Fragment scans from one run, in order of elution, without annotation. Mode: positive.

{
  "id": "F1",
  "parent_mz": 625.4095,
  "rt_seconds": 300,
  "peak_mz": [105.069, 119.084, 329.163, 503.349, 505.343, 509.184, 565.235, 625.412],
  "intensity": [21, 7, 3, 2, 2, 4, 7, 100]
}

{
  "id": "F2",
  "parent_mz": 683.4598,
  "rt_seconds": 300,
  "peak_mz": [59.062, 59.069, 281.054, 500.450, 504.109, 510.177, 511.186, 566.244, 567.250, 622.309, 623.318, 623.449, 643.297, 683.462],
  "intensity": [5, 3, 2, 3, 2, 3, 2, 4, 10, 5, 42, 4, 12, 100]
}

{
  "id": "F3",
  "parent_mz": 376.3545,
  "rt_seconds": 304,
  "peak_mz": [172.941, 214.957, 256.966, 274.977, 317.013, 317.023, 341.313, 358.950, 359.318, 359.353, 376.354],
  "intensity": [2, 2, 38, 15, 3, 3, 10, 3, 6, 3, 100]
}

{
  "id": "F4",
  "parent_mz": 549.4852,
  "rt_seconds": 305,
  "peak_mz": [57.074, 69.072, 71.085, 83.088, 109.100, 121.103, 123.122, 135.115, 137.051, 151.110, 163.157, 237.217, 317.105, 335.120, 391.321, 461.398, 489.255, 493.185, 507.264, 531.478, 532.448, 549.487],
  "intensity": [1, 1, 1, 1, 1, 1, 1, 1, 1, 1, 1, 1, 1, 1, 1, 3, 7, 3, 2, 1, 3, 100]
}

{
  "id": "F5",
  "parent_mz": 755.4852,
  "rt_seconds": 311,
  "peak_mz": [514.457, 638.453, 697.524, 755.483],
  "intensity": [21, 42, 95, 100]
}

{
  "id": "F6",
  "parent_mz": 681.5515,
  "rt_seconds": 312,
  "peak_mz": [468.476, 474.466, 492.477, 498.486, 509.185, 621.311, 622.477, 681.552],
  "intensity": [2, 2, 2, 22, 2, 8, 41, 100]
}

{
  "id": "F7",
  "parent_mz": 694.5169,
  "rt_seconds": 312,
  "peak_mz": [184.071, 252.227, 280.263, 346.006, 357.245, 419.242, 448.782, 468.469, 474.464, 475.470, 492.478, 493.475, 498.488, 579.532, 602.981, 603.494, 610.393, 624.422, 635.443, 654.407, 654.427, 662.492, 664.981, 665.475, 694.518],
  "intensity": [1, 1, 2, 1, 1, 1, 2, 1, 10, 2, 9, 2, 1, 7, 1, 1, 1, 1, 2, 3, 1, 1, 8, 4, 100]
}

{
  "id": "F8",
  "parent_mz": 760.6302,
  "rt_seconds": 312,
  "peak_mz": [86.097, 184.073, 198.088, 689.567, 697.517, 698.531, 700.530, 758.134, 760.632],
  "intensity": [10, 68, 6, 6, 5, 6, 4, 9, 100]
}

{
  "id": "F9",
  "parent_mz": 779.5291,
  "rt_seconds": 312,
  "peak_mz": [104.107, 184.072, 514.457, 638.451, 697.525, 779.533],
  "intensity": [3, 7, 13, 29, 82, 100]
}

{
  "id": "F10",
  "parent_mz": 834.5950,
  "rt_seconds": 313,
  "peak_mz": [184.073, 236.236, 264.267, 474.465, 492.478, 510.484, 575.495, 641.510, 649.517, 651.504, 651.530, 765.498, 774.504, 775.497, 775.524, 816.587, 834.594],
  "intensity": [9, 4, 3, 2, 17, 4, 1, 2, 1, 3, 3, 2, 2, 3, 6, 24, 100]
}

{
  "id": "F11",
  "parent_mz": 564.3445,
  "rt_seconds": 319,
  "peak_mz": [219.173, 260.164, 346.176, 564.343],
  "intensity": [55, 21, 41, 100]
}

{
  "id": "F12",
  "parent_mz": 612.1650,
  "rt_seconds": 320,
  "peak_mz": [207.032, 215.145, 223.062, 225.041, 267.002, 281.051, 297.083, 299.061, 355.070, 371.102, 373.079, 595.135, 595.320, 612.163],
  "intensity": [10, 4, 34, 9, 5, 89, 62, 30, 100, 12, 9, 17, 21, 75]
}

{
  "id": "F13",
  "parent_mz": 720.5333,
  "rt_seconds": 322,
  "peak_mz": [184.072, 185.075, 262.249, 280.261, 346.011, 461.787, 500.478, 501.481, 518.491, 519.496, 524.497, 621.346, 650.420, 654.413, 680.430, 690.996, 691.495, 718.191, 720.532],
  "intensity": [4, 1, 2, 1, 1, 3, 8, 2, 7, 2, 1, 15, 1, 1, 3, 8, 5, 1, 100]
}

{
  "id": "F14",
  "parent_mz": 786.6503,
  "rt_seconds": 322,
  "peak_mz": [86.098, 184.072, 185.077, 198.088, 219.172, 350.171, 568.336, 601.515, 715.576, 723.542, 726.546, 768.588, 769.522, 784.080, 786.647],
  "intensity": [5, 11, 1, 3, 2, 4, 2, 1, 4, 1, 1, 4, 1, 1, 100]
}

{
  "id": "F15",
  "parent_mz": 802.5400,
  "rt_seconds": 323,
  "peak_mz": [184.072, 619.461, 718.410, 723.537, 724.540, 743.457, 784.585, 802.532],
  "intensity": [27, 5, 3, 6, 2, 5, 46, 100]
}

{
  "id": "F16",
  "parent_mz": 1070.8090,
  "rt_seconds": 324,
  "peak_mz": [461.783, 500.479, 518.496, 664.476, 690.985, 691.014, 715.575, 716.580, 720.533, 721.037, 723.545, 724.538, 812.552, 863.491, 1011.431, 1067.329, 1067.818, 1067.854, 1070.808],
  "intensity": [1, 1, 2, 1, 1, 1, 1, 1, 12, 6, 2, 1, 1, 1, 1, 1, 1, 1, 100]
}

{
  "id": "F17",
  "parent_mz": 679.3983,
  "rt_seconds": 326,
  "peak_mz": [59.062, 184.073, 185.076, 186.077],
  "intensity": [8, 100, 30, 8]
}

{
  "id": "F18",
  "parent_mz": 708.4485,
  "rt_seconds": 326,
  "peak_mz": [88.113, 184.073, 494.499, 495.495, 519.497, 524.500, 525.503, 621.348, 648.497, 649.497, 678.992],
  "intensity": [32, 5, 4, 6, 7, 6, 49, 17, 11, 100, 6]
}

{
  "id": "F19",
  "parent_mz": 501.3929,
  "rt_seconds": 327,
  "peak_mz": [101.059, 216.159, 326.313, 441.329, 451.352, 453.374, 483.380, 501.390],
  "intensity": [1, 3, 1, 7, 3, 2, 21, 100]
}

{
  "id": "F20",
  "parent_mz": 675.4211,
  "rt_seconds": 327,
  "peak_mz": [184.072, 675.422],
  "intensity": [100, 93]
}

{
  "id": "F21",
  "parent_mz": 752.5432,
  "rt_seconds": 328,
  "peak_mz": [124.996, 184.072, 385.294, 500.489, 540.475, 611.526, 653.438, 664.469, 693.451, 693.514, 723.524, 724.536, 752.533],
  "intensity": [1, 13, 1, 2, 15, 1, 6, 13, 1, 2, 1, 2, 100]
}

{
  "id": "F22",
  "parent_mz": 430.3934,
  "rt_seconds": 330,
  "peak_mz": [137.095, 149.096, 163.111, 164.115, 165.091, 166.094, 175.112, 176.115, 177.090, 178.094, 191.106, 192.110, 205.122, 206.125, 219.137, 220.141, 318.251, 402.345, 412.368],
  "intensity": [6, 10, 18, 11, 100, 45, 6, 4, 12, 6, 10, 7, 13, 10, 7, 6, 4, 8, 8]
}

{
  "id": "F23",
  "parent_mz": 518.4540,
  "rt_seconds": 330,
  "peak_mz": [88.112, 100.109, 147.061, 159.064, 221.083, 227.129, 262.252, 264.267, 281.050, 299.064, 381.301, 431.353, 441.320, 459.247, 500.483, 503.113, 518.458],
  "intensity": [52, 16, 6, 23, 39, 8, 46, 25, 84, 53, 15, 42, 33, 100, 99, 58, 94]
}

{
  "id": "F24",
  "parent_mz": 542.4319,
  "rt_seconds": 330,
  "peak_mz": [114.067, 165.089, 196.975, 222.990, 225.008, 235.035, 241.001, 243.018, 253.040, 259.008, 429.369, 495.297, 507.335, 524.381, 525.340, 542.430],
  "intensity": [37, 2, 2, 3, 7, 4, 8, 6, 8, 3, 10, 5, 28, 6, 16, 100]
}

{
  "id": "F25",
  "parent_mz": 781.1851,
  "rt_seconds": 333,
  "peak_mz": [184.073, 185.076, 781.189],
  "intensity": [100, 15, 93]
}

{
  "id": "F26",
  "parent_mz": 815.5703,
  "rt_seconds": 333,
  "peak_mz": [184.073, 217.158, 219.174, 233.189, 626.523, 652.455, 711.526, 711.562, 749.562, 756.448, 757.533, 797.564, 798.491, 798.544, 802.534, 815.563],
  "intensity": [30, 2, 25, 22, 6, 4, 4, 3, 4, 11, 3, 6, 4, 16, 6, 100]
}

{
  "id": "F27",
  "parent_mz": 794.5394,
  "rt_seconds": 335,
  "peak_mz": [184.072, 529.474, 611.466, 653.467, 712.545, 735.416, 735.457, 741.548, 750.566, 764.507, 776.556, 777.549, 794.529],
  "intensity": [8, 3, 9, 4, 10, 2, 20, 1, 1, 1, 1, 1, 100]
}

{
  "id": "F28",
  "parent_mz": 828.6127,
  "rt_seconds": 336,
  "peak_mz": [184.072, 645.476, 769.469, 810.596, 828.605],
  "intensity": [36, 13, 18, 100, 85]
}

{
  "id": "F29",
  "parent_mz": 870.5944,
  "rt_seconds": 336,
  "peak_mz": [184.071, 304.020, 502.256, 652.450, 687.487, 687.604, 707.408, 769.510, 788.528, 810.510, 811.489, 840.510, 870.590],
  "intensity": [1, 2, 1, 1, 2, 1, 2, 1, 1, 14, 3, 2, 100]
}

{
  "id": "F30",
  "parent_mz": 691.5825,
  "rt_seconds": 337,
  "peak_mz": [184.072, 185.075, 186.076, 673.555],
  "intensity": [100, 33, 14, 4]
}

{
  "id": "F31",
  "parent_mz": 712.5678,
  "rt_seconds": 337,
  "peak_mz": [528.474, 529.477, 652.467, 653.471],
  "intensity": [12, 66, 11, 100]
}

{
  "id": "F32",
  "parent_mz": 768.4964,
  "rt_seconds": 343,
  "peak_mz": [162.953, 184.072, 547.475, 585.426, 627.527, 709.421, 768.494],
  "intensity": [2, 17, 1, 2, 1, 21, 100]
}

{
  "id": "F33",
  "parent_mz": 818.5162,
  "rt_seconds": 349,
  "peak_mz": [125.000, 162.954, 179.104, 180.107, 184.073, 219.173, 220.176, 435.184, 516.301, 635.444, 689.400, 731.536, 744.466, 745.463, 756.556, 759.434, 760.562, 818.509],
  "intensity": [1, 1, 1, 1, 12, 6, 2, 1, 2, 2, 1, 2, 1, 2, 1, 12, 1, 100]
}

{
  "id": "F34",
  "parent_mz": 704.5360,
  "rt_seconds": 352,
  "peak_mz": [125.000, 184.073, 185.075, 686.567, 702.313],
  "intensity": [8, 100, 48, 12, 6]
}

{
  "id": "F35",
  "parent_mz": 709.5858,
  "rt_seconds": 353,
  "peak_mz": [124.999, 184.072, 185.076, 496.506, 502.501, 526.516, 650.510, 704.581, 709.583],
  "intensity": [6, 40, 21, 2, 2, 15, 34, 3, 100]
}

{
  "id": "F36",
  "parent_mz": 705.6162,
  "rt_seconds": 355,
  "peak_mz": [184.073, 185.076, 186.078, 687.571],
  "intensity": [100, 50, 24, 6]
}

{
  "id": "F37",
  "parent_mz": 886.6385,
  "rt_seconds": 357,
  "peak_mz": [184.073, 620.467, 621.479, 703.576, 745.479, 782.565, 804.550, 826.530, 883.804, 886.643],
  "intensity": [24, 1, 1, 13, 3, 3, 17, 1, 1, 100]
}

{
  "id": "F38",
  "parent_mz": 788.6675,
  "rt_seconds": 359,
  "peak_mz": [86.097, 184.073, 198.088, 361.273, 449.264, 502.329, 508.338, 599.503, 603.535, 605.511, 647.503, 648.508, 717.590, 729.504, 788.664],
  "intensity": [9, 17, 4, 4, 2, 5, 2, 13, 10, 9, 45, 2, 5, 9, 100]
}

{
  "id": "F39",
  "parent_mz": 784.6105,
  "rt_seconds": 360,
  "peak_mz": [184.072, 185.075, 186.077, 782.045],
  "intensity": [100, 44, 19, 7]
}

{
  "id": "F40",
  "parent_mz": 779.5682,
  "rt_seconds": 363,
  "peak_mz": [146.980, 184.072, 574.491, 595.469, 596.473, 719.463, 720.467, 777.023],
  "intensity": [10, 29, 15, 18, 99, 10, 100, 4]
}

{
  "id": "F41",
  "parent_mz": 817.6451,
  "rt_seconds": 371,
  "peak_mz": [86.097, 184.073, 198.088, 550.326, 634.491, 645.485, 646.489, 746.569, 769.477, 770.479, 806.569, 807.572, 817.641],
  "intensity": [4, 16, 2, 2, 1, 5, 1, 5, 6, 2, 24, 8, 100]
}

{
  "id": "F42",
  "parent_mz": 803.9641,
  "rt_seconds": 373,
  "peak_mz": [146.981, 184.072, 599.505, 621.486, 745.477],
  "intensity": [5, 28, 8, 98, 100]
}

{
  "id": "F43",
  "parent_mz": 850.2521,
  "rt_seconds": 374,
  "peak_mz": [184.072, 223.063, 267.002, 281.050, 285.009, 297.084, 299.062, 341.018, 355.071, 359.029, 371.102, 389.114, 429.089, 445.120, 503.108, 519.135, 519.161, 577.134, 799.188, 804.552, 815.216, 832.572, 850.252],
  "intensity": [11, 4, 5, 9, 3, 3, 3, 12, 44, 2, 36, 4, 16, 26, 8, 3, 2, 3, 3, 2, 17, 3, 100]
}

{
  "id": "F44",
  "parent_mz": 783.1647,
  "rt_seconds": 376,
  "peak_mz": [125.000, 184.073, 185.075, 781.052],
  "intensity": [7, 100, 31, 8]
}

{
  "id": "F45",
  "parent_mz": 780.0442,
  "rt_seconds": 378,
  "peak_mz": [146.981, 184.072, 575.504, 597.486, 721.477, 758.570, 759.575],
  "intensity": [12, 27, 21, 83, 100, 6, 5]
}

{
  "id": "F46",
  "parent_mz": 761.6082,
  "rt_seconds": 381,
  "peak_mz": [184.073, 185.076, 186.077, 187.080, 759.128],
  "intensity": [100, 51, 40, 6, 5]
}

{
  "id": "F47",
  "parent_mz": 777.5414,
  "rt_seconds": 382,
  "peak_mz": [184.072, 443.254, 478.260, 478.328, 479.331, 490.293, 502.262, 502.328, 503.332, 521.301, 575.502, 576.504, 637.422, 649.421, 649.925, 664.271, 737.439, 738.450, 761.442, 772.512, 775.041, 777.544],
  "intensity": [2, 1, 1, 13, 2, 1, 1, 17, 2, 1, 7, 1, 2, 6, 3, 2, 1, 1, 1, 1, 1, 100]
}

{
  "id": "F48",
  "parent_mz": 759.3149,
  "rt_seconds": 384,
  "peak_mz": [125.000, 184.072, 185.075, 757.129],
  "intensity": [8, 100, 38, 11]
}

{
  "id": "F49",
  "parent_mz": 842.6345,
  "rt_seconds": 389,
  "peak_mz": [184.073, 659.501, 759.570, 783.493, 784.583],
  "intensity": [48, 16, 9, 16, 100]
}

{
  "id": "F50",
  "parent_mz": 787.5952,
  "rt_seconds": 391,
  "peak_mz": [184.073, 185.076, 186.077, 187.080, 785.061, 787.595],
  "intensity": [27, 13, 9, 1, 1, 100]
}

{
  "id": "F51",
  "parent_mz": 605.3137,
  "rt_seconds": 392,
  "peak_mz": [117.010, 347.179, 403.240, 575.306, 605.316],
  "intensity": [7, 5, 3, 41, 100]
}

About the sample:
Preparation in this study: Serum lipid extraction.
Run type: pooled QC
Method: LC-QTOF positive mode
Study: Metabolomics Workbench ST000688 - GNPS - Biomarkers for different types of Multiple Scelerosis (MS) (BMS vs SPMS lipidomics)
